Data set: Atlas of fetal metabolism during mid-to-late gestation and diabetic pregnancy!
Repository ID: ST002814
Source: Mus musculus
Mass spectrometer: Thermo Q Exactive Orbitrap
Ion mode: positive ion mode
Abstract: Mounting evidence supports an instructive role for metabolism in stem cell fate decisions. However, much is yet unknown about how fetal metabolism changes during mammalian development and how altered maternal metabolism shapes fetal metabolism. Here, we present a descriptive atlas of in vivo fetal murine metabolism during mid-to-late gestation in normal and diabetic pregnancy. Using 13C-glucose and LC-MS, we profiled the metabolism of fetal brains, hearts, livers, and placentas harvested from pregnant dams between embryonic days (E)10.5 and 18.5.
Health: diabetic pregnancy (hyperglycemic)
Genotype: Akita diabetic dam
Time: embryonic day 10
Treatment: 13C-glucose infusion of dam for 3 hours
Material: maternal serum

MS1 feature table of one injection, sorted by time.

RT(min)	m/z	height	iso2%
4.70	74.0969	1.8e4	-
4.75	133.0313	3.5e5	-
4.75	202.1179	3.2e5	-
4.75	132.1052	2.4e5	-
4.75	321.2005	1.6e5	-
4.75	121.0370	1.4e5	-
4.75	121.0759	1.2e5	-
4.75	121.0763	1.1e5	-
4.75	186.1118	9.7e4	-
4.75	132.1092	8.6e4	-
4.75	176.1388	7.9e4	-
4.75	261.1198	5.9e4	-
4.75	235.0794	5.7e4	-
4.75	201.1954	5.7e4	-
4.75	288.1904	5.1e4	-
4.75	336.0982	3.4e4	-
4.75	341.1719	1.6e4	-
4.81	118.0505	3.4e5	-
4.81	121.1072	1.3e5	-
4.81	334.0915	1.1e5	-
4.81	340.1116	8.1e4	-
4.81	747.2673	8.0e4	-
4.81	315.1197	4.4e4	-
4.81	319.0530	4.1e4	-
4.81	262.1276	3.4e4	-
4.81	219.0963	2.9e4	-
4.86	312.1097	2.1e5	-
4.86	118.0930	2.0e5	-
4.86	119.0917	2.0e5	-
4.86	204.0943	1.7e5	-
4.86	132.0873	1.3e5	-
4.86	150.1060	1.1e5	-
4.86	172.0395	6.5e4	-
4.86	314.1162	6.0e4	-
4.86	121.0596	5.2e4	-
4.86	164.0911	4.7e4	-
4.86	335.0951	4.3e4	-
4.86	131.0891	3.8e4	-
4.86	193.1540	3.2e4	-
4.86	107.9666	3.1e4	-
4.86	197.0529	3.0e4	-
4.91	211.0680	3.4e5	14
4.91	320.1800	2.0e5	16
4.91	313.1129	7.7e4	-
4.91	150.0798	7.2e4	-
4.91	227.0418	6.5e4	-
4.91	416.0258	4.0e4	-
4.96	118.0918	3.2e5	-
4.96	118.0784	3.1e5	-
4.96	118.0696	3.0e5	-
4.96	361.1444	2.0e5	-
4.96	338.1363	1.3e5	-
4.96	150.0636	1.0e5	-
4.96	192.0964	5.6e4	-
4.96	302.1195	4.9e4	-
4.96	318.1898	3.8e4	-
4.96	319.1136	2.9e4	-
5.01	104.0529	2.2e5	-
5.01	431.1670	1.1e5	-
5.01	151.0573	1.1e5	-
5.01	130.0494	8.6e4	-
5.01	119.1029	7.6e4	-
5.01	176.1275	5.5e4	-
5.01	151.0547	5.4e4	-
5.01	765.2236	4.9e4	-
5.01	308.1398	4.1e4	-
5.01	251.1954	3.8e4	-
5.01	269.0867	2.8e4	-
5.06	393.1752	1.9e5	17
5.06	205.0857	1.2e5	-
5.06	150.0080	1.0e5	-
5.06	249.0599	1.0e5	-
5.06	354.1466	8.4e4	-
5.06	155.0444	7.1e4	-
5.06	292.1489	7.0e4	-
5.06	375.2009	6.8e4	-
5.06	150.0701	4.7e4	-
5.06	172.0597	4.7e4	-
5.06	283.1478	3.5e4	-
5.06	208.1899	3.4e4	-
5.12	144.0802	2.7e5	-
5.12	118.0657	1.5e5	-
5.12	205.0632	1.4e5	-
5.12	676.2060	1.3e5	15
5.12	170.0594	1.3e5	-
5.12	205.1059	9.7e4	-
5.12	150.1077	9.6e4	-
5.12	134.0996	6.7e4	-
5.12	308.1590	6.5e4	-
5.12	188.0408	5.8e4	-
5.12	188.0012	4.7e4	-
5.12	205.1359	4.6e4	-
5.12	134.0755	4.4e4	-
5.12	143.0721	3.9e4	-
5.12	336.1906	3.0e4	-
5.12	141.1130	1.7e4	-
5.17	280.1378	1.9e5	-
5.17	159.0911	1.6e5	-
5.17	286.1580	1.6e5	-
5.17	116.1070	1.5e5	-
5.17	132.0806	1.3e5	-
5.17	119.0159	1.3e5	-
5.17	136.0422	1.1e5	-
5.17	201.0864	1.1e5	-
5.17	206.0939	9.1e4	-
5.17	162.1118	7.5e4	-
5.17	443.2271	6.9e4	-
5.17	282.1444	5.5e4	-
5.17	427.1222	4.8e4	-
5.17	388.1884	4.7e4	-
5.17	368.1517	4.1e4	-
5.17	160.0751	3.4e4	-
5.17	432.2359	2.8e4	-
5.17	142.0646	2.6e4	-
5.17	173.1278	2.3e4	-
5.17	138.0113	2.1e4	-
5.22	147.0759	2.2e5	-
5.22	218.1127	1.1e5	-
5.22	205.0670	1.1e5	-
5.22	205.1757	1.0e5	-
5.22	367.1487	9.1e4	-
5.22	205.0202	8.1e4	-
5.22	150.0397	7.7e4	-
5.22	134.1337	7.5e4	-
5.22	281.1412	7.0e4	-
5.22	373.1687	6.8e4	-
5.22	428.0789	5.6e4	-
5.22	129.0656	5.5e4	-
5.22	310.1481	4.6e4	-
5.22	130.0643	4.4e4	-
5.22	188.0438	4.0e4	-
5.22	587.0908	3.7e4	-
5.22	436.1169	3.6e4	-
5.22	426.1847	3.6e4	-
5.22	134.1213	3.4e4	-
5.22	138.0721	3.3e4	-
5.22	258.1074	3.1e4	-
5.22	98.0965	2.8e4	-
5.22	369.1550	2.7e4	-
5.22	166.0969	2.3e4	-
5.22	316.1682	2.1e4	-
5.27	315.1570	2.1e5	-
5.27	132.0652	2.0e5	-
5.27	114.0548	1.5e5	-
5.27	483.1173	1.5e5	-
5.27	205.1069	1.0e5	-
5.27	201.1281	9.4e4	-
5.27	509.1138	9.0e4	-
5.27	301.0100	6.9e4	-
5.27	212.1027	6.7e4	-
5.27	201.0596	6.6e4	-
5.27	134.1015	5.0e4	-
5.27	410.1220	4.9e4	-
5.27	134.0769	4.8e4	-
5.27	616.2268	4.3e4	-
5.27	301.1492	4.1e4	-
5.27	315.0785	4.0e4	-
5.27	691.1470	3.4e4	-
5.27	244.1169	2.9e4	-
5.27	232.1170	2.7e4	-
5.27	342.2007	2.5e4	-
5.27	208.0593	2.2e4	-
5.27	249.0296	1.7e4	-
5.33	261.1433	2.7e5	-
5.33	159.0759	2.6e5	-
5.33	157.0602	2.5e5	-
5.33	201.0187	1.4e5	-
5.33	295.1276	1.4e5	-
5.33	232.0935	1.3e5	-
5.33	613.1703	1.2e5	-
5.33	838.2002	6.3e4	-
5.33	336.0862	5.2e4	-
5.33	634.1641	4.8e4	-
5.33	200.1217	4.6e4	-
5.33	137.0804	4.6e4	-
5.33	182.0476	4.2e4	-
5.33	450.0941	4.0e4	-
5.33	605.1843	4.0e4	-
5.33	383.2158	3.9e4	-
5.33	827.2090	3.2e4	-
5.33	131.0811	3.1e4	-
5.33	199.0628	3.0e4	-
5.33	538.0934	2.9e4	-
5.33	320.1090	2.6e4	-
5.33	237.1952	2.6e4	-
5.33	571.0568	2.5e4	-
5.33	654.3281	2.0e4	-
5.33	186.0755	2.0e4	-
5.33	535.0360	1.9e4	-
5.33	113.0539	1.8e4	-
5.38	279.0284	2.4e5	-
5.38	261.0834	2.2e5	-
5.38	371.1560	2.0e5	-
5.38	147.1122	2.0e5	-
5.38	501.0543	1.2e5	-
5.38	439.0509	1.1e5	-
5.38	212.1045	1.0e5	-
5.38	412.1380	9.6e4	-
5.38	359.1197	7.4e4	-
5.38	509.0402	7.1e4	-
